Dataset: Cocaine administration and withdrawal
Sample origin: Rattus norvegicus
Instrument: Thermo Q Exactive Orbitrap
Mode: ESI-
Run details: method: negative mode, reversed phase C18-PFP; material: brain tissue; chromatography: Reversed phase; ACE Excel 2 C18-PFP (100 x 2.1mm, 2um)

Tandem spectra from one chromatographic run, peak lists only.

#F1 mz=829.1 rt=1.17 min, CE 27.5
| m/z | rel. int. |
|---|---|
| 768.1 | 12 |
| 766.9 | 16 |
| 750.1 | 23 |
| 749.0 | 19 |
| 708.3 | 8 |
| 707.1 | 10 |
| 666.0 | 66 |
| 665.1 | 100 |
| 605.9 | 6 |
| 605.0 | 8 |
| 604.4 | 4 |
| 587.9 | 11 |
| 587.1 | 18 |
| 546.4 | 5 |
| 545.2 | 9 |
| 504.1 | 21 |
| 502.9 | 51 |
| 485.2 | 6 |
| 442.8 | 7 |
| 340.9 | 8 |
| 324.0 | 11 |
| 323.1 | 49 |

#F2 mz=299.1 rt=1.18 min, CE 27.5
| m/z | rel. int. |
|---|---|
| 166.9 | 100 |

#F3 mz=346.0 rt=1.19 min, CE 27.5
| m/z | rel. int. |
|---|---|
| 211.0 | 100 |

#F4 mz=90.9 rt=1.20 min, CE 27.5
| m/z | rel. int. |
|---|---|
| 90.9 | 100 |
| 89.0 | 4 |
| 71.0 | 8 |
| 58.9 | 5 |

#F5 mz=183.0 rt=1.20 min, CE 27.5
| m/z | rel. int. |
|---|---|
| 164.9 | 100 |

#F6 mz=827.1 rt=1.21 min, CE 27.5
| m/z | rel. int. |
|---|---|
| 766.9 | 20 |
| 749.1 | 34 |
| 707.2 | 12 |
| 665.1 | 100 |
| 604.9 | 7 |
| 587.0 | 15 |
| 545.3 | 6 |
| 503.0 | 59 |
| 485.0 | 5 |
| 442.9 | 9 |
| 383.2 | 7 |
| 341.0 | 15 |

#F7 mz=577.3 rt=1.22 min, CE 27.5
| m/z | rel. int. |
|---|---|
| 487.2 | 6 |
| 442.6 | 6 |
| 425.1 | 8 |
| 415.1 | 14 |
| 407.1 | 5 |
| 397.1 | 50 |
| 384.2 | 10 |
| 383.1 | 100 |
| 340.9 | 23 |
| 323.0 | 7 |
| 300.2 | 9 |
| 221.1 | 16 |
| 179.0 | 26 |

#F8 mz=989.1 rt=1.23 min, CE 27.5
| m/z | rel. int. |
|---|---|
| 929.2 | 6 |
| 911.1 | 10 |
| 869.3 | 10 |
| 827.1 | 100 |
| 766.9 | 10 |
| 749.1 | 21 |
| 707.2 | 13 |
| 665.1 | 58 |
| 604.7 | 6 |
| 586.9 | 10 |
| 545.2 | 6 |
| 502.8 | 13 |
| 485.1 | 4 |
| 323.1 | 27 |

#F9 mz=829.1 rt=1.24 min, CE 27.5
| m/z | rel. int. |
|---|---|
| 768.0 | 22 |
| 766.8 | 12 |
| 750.1 | 35 |
| 749.0 | 18 |
| 708.2 | 12 |
| 707.3 | 6 |
| 666.1 | 89 |
| 665.0 | 100 |
| 605.9 | 6 |
| 605.1 | 7 |
| 604.5 | 5 |
| 588.0 | 12 |
| 587.0 | 15 |
| 546.3 | 6 |
| 545.4 | 6 |
| 504.0 | 36 |
| 503.0 | 52 |
| 485.1 | 5 |
| 442.9 | 7 |
| 383.1 | 4 |
| 342.1 | 5 |
| 341.0 | 14 |

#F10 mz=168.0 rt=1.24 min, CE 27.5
| m/z | rel. int. |
|---|---|
| 147.9 | 77 |
| 124.0 | 100 |

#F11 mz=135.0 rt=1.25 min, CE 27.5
| m/z | rel. int. |
|---|---|
| 134.9 | 100 |
| 91.9 | 4 |
| 91.0 | 3 |

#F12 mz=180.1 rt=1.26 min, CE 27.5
| m/z | rel. int. |
|---|---|
| 180.0 | 15 |
| 164.0 | 7 |
| 162.9 | 100 |
| 136.0 | 14 |
| 118.9 | 10 |
| 92.9 | 13 |
